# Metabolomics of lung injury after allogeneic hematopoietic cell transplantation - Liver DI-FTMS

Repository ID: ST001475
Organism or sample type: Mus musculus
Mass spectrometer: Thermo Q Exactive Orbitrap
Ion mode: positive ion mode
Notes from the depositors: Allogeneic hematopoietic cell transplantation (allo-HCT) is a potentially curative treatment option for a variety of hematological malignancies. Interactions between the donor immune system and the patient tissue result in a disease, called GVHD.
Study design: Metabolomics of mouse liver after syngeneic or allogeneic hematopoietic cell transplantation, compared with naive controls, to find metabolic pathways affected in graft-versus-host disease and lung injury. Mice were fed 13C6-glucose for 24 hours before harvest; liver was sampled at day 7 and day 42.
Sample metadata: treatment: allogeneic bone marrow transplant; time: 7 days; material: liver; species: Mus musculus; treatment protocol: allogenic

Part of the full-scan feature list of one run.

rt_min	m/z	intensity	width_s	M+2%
0.87	910.843	2.1e6	81	-
0.96	769.556	2.1e6	22	-
1.05	911.847	2.0e6	339	-
1.05	793.553	9.5e5	177	-
1.05	887.768	8.3e5	118	-
1.05	983.875	6.4e5	32	-
1.14	758.570	1.9e7	59	-
1.14	783.573	1.4e7	97	-
1.14	899.877	1.3e6	27	-
1.14	681.650	7.3e5	38	-
1.32	833.588	2.9e6	177	-
1.32	370.355	7.6e5	81	-
1.41	869.742	7.0e5	43	-
1.59	921.773	1.6e6	75	-
1.59	935.837	9.7e5	70	-
1.67	764.590	1.5e7	151	-
1.67	780.553	1.2e6	86	-
1.67	900.881	1.1e6	124	-
1.76	899.873	1.1e6	91	-
1.76	906.751	9.0e5	317	-
1.76	953.821	7.4e5	48	-
1.76	879.741	6.6e5	48	-
1.76	904.401	5.8e5	32	-
1.94	947.785	7.4e5	54	-
2.12	948.800	7.5e5	54	-
2.21	781.557	1.1e6	145	-
2.21	527.381	5.9e5	32	-
2.30	806.558	9.4e5	156	-
2.30	869.742	9.0e5	65	-
2.30	889.796	7.8e5	194	-
2.30	203.081	6.0e5	38	-
2.39	761.580	2.6e7	70	-
2.39	769.557	2.0e6	204	-
2.39	739.587	8.2e5	27	-
2.39	463.150	6.5e5	27	-
2.48	796.634	4.3e6	113	-
2.48	783.563	1.8e6	124	-
2.48	899.878	1.2e6	108	-
2.48	935.837	9.8e5	145	-
2.48	885.367	7.4e5	118	-
